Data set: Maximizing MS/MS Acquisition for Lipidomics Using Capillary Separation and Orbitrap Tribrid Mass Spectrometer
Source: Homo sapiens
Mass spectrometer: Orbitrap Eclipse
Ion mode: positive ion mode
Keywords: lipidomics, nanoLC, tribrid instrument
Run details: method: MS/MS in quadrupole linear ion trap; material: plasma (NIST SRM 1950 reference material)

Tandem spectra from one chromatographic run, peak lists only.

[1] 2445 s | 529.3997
81.0120 5
86.0111 7
88.0571 3
103.0690 7
104.0860 100
105.0521 20
123.1641 5
132.9800 9
183.1950 4
184.0190 96
185.0401 18
202.1580 5
264.2090 3
265.0130 3
267.2191 4
283.0280 3
347.2841 6
367.1330 3
369.3710 46
398.0401 4
400.0811 4
436.4740 3
459.7950 4
474.0890 4
494.4310 3
512.2271 29
512.6141 4
515.3071 4

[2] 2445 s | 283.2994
54.9851 12
56.9400 3
88.0441 39
142.1100 100

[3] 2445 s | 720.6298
74.0471 100
94.9940 11
102.0780 11
126.9470 7
132.9410 10
146.8560 24
147.1920 7
160.9860 8
183.8531 31
185.1141 10
227.1990 6
230.8820 7
322.3320 7
369.4110 7
397.1591 17
407.2700 7
509.7581 6
540.2111 10
576.7811 8
598.5790 76
623.6000 9
624.4941 8
627.6161 7
633.8710 10
651.8350 8
663.4551 6
704.8030 13
705.2801 12

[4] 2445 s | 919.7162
85.9790 7
87.9100 8
89.9920 10
98.8991 7
230.9760 7
262.2171 8
305.7480 9
339.3410 13
401.1200 7
414.9320 13
478.1910 7
575.4060 8
621.4720 11
625.6121 16
627.2560 8
637.4800 8
650.5881 14
651.4030 26
651.7900 22
665.7521 13
679.8100 7
713.5910 11
724.0720 15
775.5660 8
788.9620 10
834.8360 14
866.0990 8
919.7260 100

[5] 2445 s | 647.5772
68.9991 21
80.9790 78
83.1060 19
109.1081 26
121.1180 20
123.0210 39
173.0490 21
187.1651 19
262.1790 43
264.0670 100
264.8450 20
274.2650 18
280.3340 39
282.1630 25
298.1670 20
317.1790 19
356.8770 26
360.2320 19
371.4030 40
381.0990 24
386.1710 21
423.0350 19
426.2100 21
452.5090 25
535.4821 19
570.4651 25
612.8411 21
630.4620 27

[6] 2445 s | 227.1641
54.9501 100
56.9460 4
69.0201 6
72.9960 16
83.0971 44
95.0920 5
97.0380 2
100.1080 8
109.0930 5
121.0800 3
123.0971 2
209.0511 5

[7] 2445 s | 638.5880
135.1571 7
148.9740 7
161.0270 11
232.9780 11
242.9681 10
287.3280 14
337.1761 6
338.0970 6
339.2320 60
339.7621 12
367.2180 13
369.3250 100
369.8531 8
370.2470 6
402.8701 8
414.8351 11
429.7270 6
430.4750 10
472.8581 10
486.7770 26
487.7341 7
498.7551 6
500.9841 6
514.9211 9
582.4230 32
603.6060 42
620.7960 11
621.3571 9

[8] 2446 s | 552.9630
221.0130 3
222.0231 3
223.0660 4
225.0640 2
227.0560 2
239.1411 3
240.1610 3
241.0150 3
242.1270 2
296.1111 2
300.1000 2
356.7880 26
383.7850 6
384.7760 100
398.7251 2
425.8530 5
426.8200 71
440.6990 2
468.9110 45
510.9120 21
552.9661 7

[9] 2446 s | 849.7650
81.0100 30
82.0890 9
93.0940 7
109.0831 20
109.9090 10
121.1520 12
123.0400 11
135.1590 16
184.0501 25
237.0170 9
548.3181 11
548.6920 14
549.5460 62
550.5491 73
551.5651 100
552.4941 65
573.6860 6
574.5590 22
575.6060 57
576.5790 100
577.0350 6
577.5681 85
578.5700 72
602.5850 6
603.0991 9
603.5840 16
604.6160 23
604.9681 6

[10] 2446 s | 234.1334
55.0780 10
56.9451 12
68.9250 4
71.0100 6
82.9920 20
89.0760 14
95.0331 4
100.1021 3
101.0460 16
105.0241 2
107.1360 4
110.0000 2
111.0611 61
122.0630 2
129.0461 7
147.0051 9
150.0060 2
154.9740 61
173.0970 100
176.1521 4
177.8821 5
179.1600 2
187.9890 2
191.0161 3
199.0801 7
206.1820 7
216.1790 4
217.0710 89

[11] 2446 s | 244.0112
54.8921 73
56.9880 5
73.0540 19
83.1200 100
85.0030 2
95.0041 2
112.0231 3
114.0570 3
121.1010 2
141.0301 4
142.0270 3
157.9680 2
159.9140 11
162.0961 3
163.1890 3
170.1081 2
187.9730 7
216.0290 6
226.1620 5

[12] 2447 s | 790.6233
142.0180 2
184.0750 100
185.0980 21
186.0961 12
607.4120 3
649.5400 3

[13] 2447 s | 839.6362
83.0071 3
86.0801 2
95.0020 4
109.0700 4
121.1250 2
146.9651 3
184.1040 100
185.0620 11
185.8911 3
264.1891 5
369.3450 3
501.4440 3
526.4100 2
559.5001 2
632.5441 2
687.5690 2
695.4870 2
722.4890 2

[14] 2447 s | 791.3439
86.0910 4
125.1141 2
184.0361 100
184.9921 2
264.1090 2
285.0331 4
314.3220 17
315.3760 24
521.4841 4
575.7860 2
609.5640 3
614.5881 2
651.4791 4
668.6670 3
732.0340 3
775.4861 7

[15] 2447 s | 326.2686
56.9581 29
58.9991 74
61.9170 5
70.9910 24
74.0650 5
83.0220 7
85.0900 12
88.0350 33
89.0560 15
95.0320 4
99.0230 6
117.0940 11
121.0740 17
123.0780 6
138.8681 5
147.1620 6
165.1061 10
182.7930 8
183.1510 11
206.9230 5
228.1270 4
241.9720 100
252.8540 9
266.0421 6
283.0750 4
284.0620 8
308.1831 12
309.1700 9

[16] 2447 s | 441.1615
56.9810 3
80.9501 2
95.0830 3
99.1031 100
102.1411 3
109.1051 6
153.0901 2
159.0440 8
181.0590 4
265.2580 2
315.0941 2
352.0700 37
356.8871 7
370.7660 5
381.3650 6
385.2341 2
398.7261 5

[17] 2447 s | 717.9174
183.9981 76
358.8670 36
384.9450 51
386.9510 78
400.9840 25
401.4750 25
427.7720 38
428.8170 100
443.7841 43
469.8730 31
470.7220 73
471.0930 38
485.7270 72
486.8900 27
495.9021 46
510.8410 29
512.8850 88
517.0190 87
523.5861 31
523.9770 52
538.0341 24
538.7510 28
544.8671 45
565.6461 28
566.0300 32
566.8220 37
580.9890 94
607.9940 99

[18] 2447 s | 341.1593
54.9390 15
57.0150 12
71.0320 7
73.0041 74
74.9870 4
85.0620 10
89.0240 2
91.0810 80
95.1110 7
97.0320 5
99.0151 100
111.0511 3
122.9811 3
145.1250 2
175.0561 2
224.9690 4
231.1781 2
253.1731 3
323.1350 5
325.0140 29

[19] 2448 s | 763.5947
86.0820 6
124.9970 2
184.0361 100
185.0440 38
185.9960 21
746.4740 2
763.5941 12

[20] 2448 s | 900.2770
78.9951 5
80.9640 19
83.0770 5
93.0090 5
97.0731 9
109.0330 11
121.0671 10
122.1350 6
135.0390 5
137.1380 5
149.0500 5
150.1830 5
223.0621 5
263.2050 9
264.2300 10
265.2000 8
266.2861 4
284.8221 4
337.2220 5
354.9760 11
356.0940 6
358.9910 4
599.6520 19
600.5731 47
601.6230 73
602.6320 100
603.5820 79
605.4120 5

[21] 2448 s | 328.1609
57.0490 10
72.9370 7
81.0550 4
83.0111 2
99.0070 23
102.0660 4
111.1230 5
122.9821 3
136.9891 3
148.9720 6
153.0900 4
154.0321 5
210.9461 3
221.1720 92
225.0290 39
227.0691 4
233.0830 3
233.8121 4
238.9771 100
240.0961 5
243.7481 2
244.2140 3
251.0611 3
251.8911 3
252.3081 3
265.0401 3
293.1161 3
311.3490 3

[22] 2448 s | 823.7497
81.0190 7
86.0890 7
95.0940 16
96.1000 6
133.1771 6
184.0241 100
185.0121 24
203.0780 6
258.0620 6
522.5461 10
523.5580 12
524.4641 20
525.5571 18
526.4250 9
547.6050 5
548.6151 12
549.0880 7
549.4710 22
550.4340 22
551.4070 9
577.4870 6
577.8050 8
578.5601 6
579.5981 13
640.5361 14
640.9811 6
711.6910 5
764.7260 25

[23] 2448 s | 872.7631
137.1801 4
147.0970 2
149.1631 3
161.1620 2
163.1700 3
175.1631 2
246.2930 3
263.2910 9
265.2800 3
313.3830 2
338.3710 2
574.6721 3
575.7290 30
576.6740 89
577.5870 100
599.6430 10
600.5991 46
601.5330 58
602.5070 3
603.5341 4
857.8350 3

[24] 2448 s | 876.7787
81.0421 15
82.0780 8
83.0760 7
84.0320 4
96.0900 8
97.0511 5
107.1201 4
109.0970 10
123.1531 6
124.0770 4
135.0390 5
136.1130 4
184.0880 21
263.1801 4
264.2500 11
265.2870 7
575.5720 5
576.5231 34
577.5541 74
577.9890 6
578.5820 100
579.5651 49
580.0280 7
600.5970 8
601.5681 30
602.5660 47
603.5850 43
604.6460 5

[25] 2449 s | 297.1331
57.0010 31
68.9720 16
71.0990 17
72.9341 24
74.9430 5
80.9621 24
85.0520 8
91.0690 24
93.0060 11
95.0461 5
96.9881 16
106.9760 5
111.1140 12
121.1361 7
123.1160 6
133.0920 6
137.0800 6
149.1340 6
181.0661 9
199.1120 5
225.0121 37
226.0461 15
227.0260 100
229.0740 18
266.9270 6
279.1470 9
281.1880 14
282.9561 19

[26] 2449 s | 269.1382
54.9650 33
55.9250 11
56.9680 54
80.9880 4
83.1021 15
85.0740 9
88.0810 10
93.0690 4
95.1010 7
96.9961 6
99.0290 100
100.0810 60
124.1121 4
139.8980 6
151.0520 6
157.8910 10
168.1140 5
172.2070 4
175.0650 5
196.0460 4
200.0361 6
209.8390 6
212.1341 5
214.1261 13
218.0000 4
224.1310 5
228.0230 23
234.2120 10

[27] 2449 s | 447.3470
56.9620 18
71.0520 33
73.0011 10
74.0151 6
85.0420 35
86.0911 9
91.0520 20
99.0720 13
100.9561 5
102.1061 7
119.0040 5
132.9910 6
135.1130 5
142.1150 5
149.0420 100
149.9801 43
152.9970 5
166.9931 21
175.0541 8
185.0580 4
199.2281 4
205.0011 6
327.9441 4
342.1871 4
359.9420 8
361.2220 9
361.9980 34
430.1081 7

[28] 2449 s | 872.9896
573.9730 8
575.4200 54
575.9510 78
577.4050 5
599.5990 100
601.3391 8
855.8500 3

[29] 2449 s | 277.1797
56.9770 80
57.9181 35
59.9271 60
121.0000 36
121.9880 28
123.0900 48
135.1690 27
136.9220 28
158.0071 38
159.9931 50
161.0201 26
162.0030 52
163.0831 29
165.1391 33
176.0711 29
177.1731 26
184.0730 29
194.1630 35
203.0171 27
204.1560 47
205.1351 32
213.9860 27
221.0681 45
222.1240 83
225.8571 32
235.2201 27
235.9990 100
250.3091 30

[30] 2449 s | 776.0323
356.8300 23
384.7550 53
399.7460 13
400.9531 12
425.8210 11
426.7610 67
441.8280 31
456.7231 8
468.9650 61
472.7220 9
483.7291 34
484.7140 12
495.7920 10
509.8540 8
510.9611 100
514.8980 63
525.9141 8
526.7711 12
527.1580 12
542.8630 50
552.9850 25
564.0020 8
564.7720 16
578.9020 47
584.8491 8
591.9490 23
606.0030 39
715.9080 47

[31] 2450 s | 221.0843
57.0200 7
68.9431 3
72.9940 16
73.9671 2
74.9720 7
83.1160 2
91.0171 22
92.0840 4
92.9840 11
95.0370 5
97.0780 4
107.0880 5
109.0680 3
110.9630 2
121.1240 4
123.1650 2
135.0820 3
139.0961 4
149.0000 100
152.9910 3
163.0070 4
167.1741 2
177.0140 7
181.0491 4
205.2310 3
208.9490 9

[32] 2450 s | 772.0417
149.0681 30
166.9400 31
183.8740 56
184.1930 52
220.8610 46
222.1010 31
225.0470 77
225.9920 51
239.0350 100
240.0651 37
281.0660 21
294.9960 60
296.0080 25
298.8830 23
300.0321 37
312.9451 21
314.2350 16
369.1040 17
370.3331 19
381.6550 22
424.0010 25
480.8730 19
507.8490 21
508.1900 30
539.7581 47
540.0740 23
576.1020 16
712.9930 20

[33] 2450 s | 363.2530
56.9760 34
89.1101 2
123.0670 3
143.0000 3
148.9410 100
201.9450 3
250.9910 5
313.1471 3
345.2600 3

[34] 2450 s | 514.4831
71.0760 6
74.0930 3
88.0471 100
95.0431 2
100.1311 12
102.0960 2
117.0180 6
120.9401 2
125.0371 2
129.0260 3
132.9470 3
271.1850 3
285.2850 3
322.0400 2
356.1270 3
356.7590 27
370.3690 5
374.1400 4
382.8720 5
384.8210 35
399.0480 3
399.7580 4
402.1930 2
426.9440 5
428.8030 2
457.4600 3
497.3930 3

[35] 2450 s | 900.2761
79.0810 3
81.0120 17
83.0690 6
93.1011 5
95.1311 20
97.1220 6
107.1180 5
109.0800 11
121.1351 7
123.0950 8
133.0970 4
135.1060 8
147.1360 3
149.1030 5
161.1160 3
163.1550 4
245.2050 5
263.2050 11
265.2030 7
266.2291 3
337.2440 4
339.2321 3
599.5590 39
600.5490 59
601.5710 63
602.5820 100
603.4020 3
882.8021 3

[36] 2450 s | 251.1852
56.9961 61
58.9441 89
59.9570 35
70.0620 6
96.0890 9
99.0581 12
106.9651 7
120.9030 6
122.9781 9
133.1570 7
139.9540 13
149.0851 7
150.0100 41
152.1160 8
152.8740 5
164.0100 7
175.1030 6
177.8100 5
189.8780 8
196.0891 45
207.1710 5
209.0991 10
210.1671 11
216.1800 11
224.0350 35
229.1521 5
234.1850 65
235.0890 100

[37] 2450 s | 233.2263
54.9691 28
56.9810 100
58.9340 28
66.9760 15
68.9971 44
71.0561 17
81.0710 36
83.0871 15
93.0701 44
105.0760 32
107.0281 69
108.9430 28
119.0950 14
121.1400 73
123.0591 17
135.0710 51
145.0510 25
149.0851 51
159.1030 21
163.1130 49
167.9561 14
176.9890 66
178.0000 32
187.0340 34
191.0200 26
205.0880 18
215.0500 39
217.1270 21

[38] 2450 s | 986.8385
90.0870 100
132.1150 66
149.0820 13
233.0831 14
243.1880 11
261.9450 16
300.3190 12
302.9680 13
321.1761 19
339.2870 36
345.9480 12
369.1541 20
429.2070 15
445.0141 20
612.3200 21
621.3071 12
625.6910 20
671.8270 21
702.4570 13
720.8040 17
733.4570 19
751.8550 17
752.8120 30
757.7180 17
792.0240 12
804.6470 35
916.1270 15
968.6490 20

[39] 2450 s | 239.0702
55.0710 8
56.9300 43
58.9431 8
69.0541 8
71.0381 10
73.0030 39
81.0500 18
82.9811 12
88.9650 34
91.0480 62
95.0940 18
96.9560 9
99.0921 12
104.9980 35
109.1320 17
111.0320 8
119.0580 11
121.1070 12
123.0861 28
133.0571 19
149.0190 8
157.0120 8
161.0360 9
163.0591 11
183.1230 13
193.1000 9
197.0660 16
221.1540 100

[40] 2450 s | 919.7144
91.1000 37
132.0660 38
133.0250 33
187.0910 30
236.0030 34
244.8780 36
282.1721 50
290.0881 29
295.2780 27
300.0620 27
310.8610 34
356.0430 62
466.3230 46
552.7250 38
561.1301 55
572.2660 54
575.4680 69
576.5861 100
619.9370 30
621.0180 34
625.6660 27
635.2911 34
653.3990 33
653.7170 85
739.4280 47
752.6210 31
836.7060 80
837.1830 29

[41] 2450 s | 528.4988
81.1130 3
85.0090 3
86.0031 5
103.0850 8
104.0820 86
184.0800 100
257.9861 7
346.2690 3
452.3090 2
475.9820 3
511.3930 22
512.0101 2

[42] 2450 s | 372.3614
56.9660 26
71.0760 23
73.0280 42
74.0480 14
91.0351 44
91.9950 18
101.1080 52
102.0850 23
111.1090 100
112.0461 30
128.9840 90
130.1111 32
136.0880 10
147.0450 50
147.9850 27
148.9860 23
149.9021 10
151.0390 13
249.2000 17
267.1640 11
277.1910 13
285.0181 17
285.9901 63
302.0170 16
356.0651 28
356.8510 13
358.4140 17
358.8280 29

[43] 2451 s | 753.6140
86.0201 5
184.0441 100
185.0300 25
186.0361 9
570.5640 11

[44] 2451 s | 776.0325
358.8280 22
386.7860 51
400.7580 9
401.6850 18
428.9001 36
443.7160 28
469.9430 14
470.9310 71
485.9701 20
497.7471 14
511.9030 31
512.9120 100
515.7090 9
516.9340 51
517.7241 12
527.9330 12
528.9490 10
543.9290 9
544.8990 43
554.0460 9
554.8580 12
555.5140 14
566.0161 9
566.7501 19
581.0170 49
593.8530 19
608.0051 43
717.9250 54

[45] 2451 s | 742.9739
184.1310 74
359.2650 6
398.7271 6
411.9860 15
424.9810 8
425.8920 7
426.8300 9
441.8801 11
453.7870 20
468.7400 10
494.7520 11
495.9200 64
510.4370 11
510.8160 49
524.5650 8
524.8870 16
533.8330 6
536.9141 10
537.8600 100
538.4901 11
570.7401 10
577.9140 10
618.8450 6
619.4330 11
619.9140 65
623.0811 6
697.3250 7
724.6641 9

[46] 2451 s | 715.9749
356.8310 39
371.8300 5
384.7931 65
398.8510 9
399.7430 30
400.7031 17
425.7430 17
426.7981 85
441.0180 8
441.7590 33
468.8560 84
472.8200 7
483.8950 35
495.7390 6
510.9601 100
511.9990 6
515.0530 24
515.8350 12
521.8790 11
522.7210 5
536.7800 7
542.8260 41
549.8790 7
563.9810 12
564.8990 14
578.8920 62
591.9400 23
606.0460 45

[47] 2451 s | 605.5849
67.0630 12
69.0620 23
70.9560 12
80.9880 31
83.0320 20
84.0960 8
85.0600 16
95.0750 23
96.0850 7
97.0870 24
102.0970 9
109.1070 32
110.9010 7
121.1350 11
123.1620 14
135.0371 10
247.2260 7
264.1400 14
265.1170 25
267.2910 8
299.3221 86
300.2260 7
346.3750 100
414.8651 7
429.7041 8
569.4070 7
570.5580 84
587.4980 11

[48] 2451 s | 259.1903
57.0031 16
66.9640 10
68.9921 14
71.0210 17
81.0991 24
83.0220 10
93.1050 15
95.0830 26
97.0661 10
101.1261 16
105.0161 38
107.0840 17
109.0271 14
111.0220 10
119.0141 35
121.1210 16
123.0220 21
129.0591 9
133.1041 40
134.9850 11
147.1350 64
149.0631 9
161.0000 29
175.0350 19
189.1891 14
203.1420 11
241.2581 10
259.1931 100

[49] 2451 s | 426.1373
56.9881 5
59.0410 3
80.9710 3
85.0580 4
96.1120 3
97.0890 3
101.0040 21
102.1030 3
117.9410 4
121.0130 4
182.0441 3
184.0770 3
212.1991 8
229.0240 51
230.7910 4
270.9550 24
284.8581 4
289.0641 7
349.0540 9
354.6910 3
355.0860 6
355.7711 100
356.8380 4
357.6520 3
369.9520 6
383.7600 20
391.2910 7
409.4400 3

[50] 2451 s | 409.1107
66.9440 4
69.0971 15
71.0080 11
85.0910 5
95.0480 5
97.0530 6
101.1040 13
101.9870 4
109.0570 12
111.0610 8
134.9170 8
149.1340 5
151.0110 7
167.1430 6
167.9121 6
173.2121 6
202.0971 4
228.9330 100
230.1381 4
231.0180 5
243.8810 6
269.2771 6
271.0240 63
353.2171 11
355.2310 5
373.2531 9
382.8450 4
391.1920 14

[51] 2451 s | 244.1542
54.9670 79
56.9950 7
68.9820 5
72.9600 21
81.0841 8
83.0871 100
93.1270 3
95.0980 8
97.0250 5
109.1240 4
112.0220 9
130.0220 5
142.0370 5
147.1620 3
147.9750 7
157.9800 5
159.0300 4
159.9491 18
161.9401 7
163.1350 3
170.1330 10
184.1750 4
188.0231 5
202.0640 3
208.9891 4
215.8590 6
216.2080 6
226.2231 6
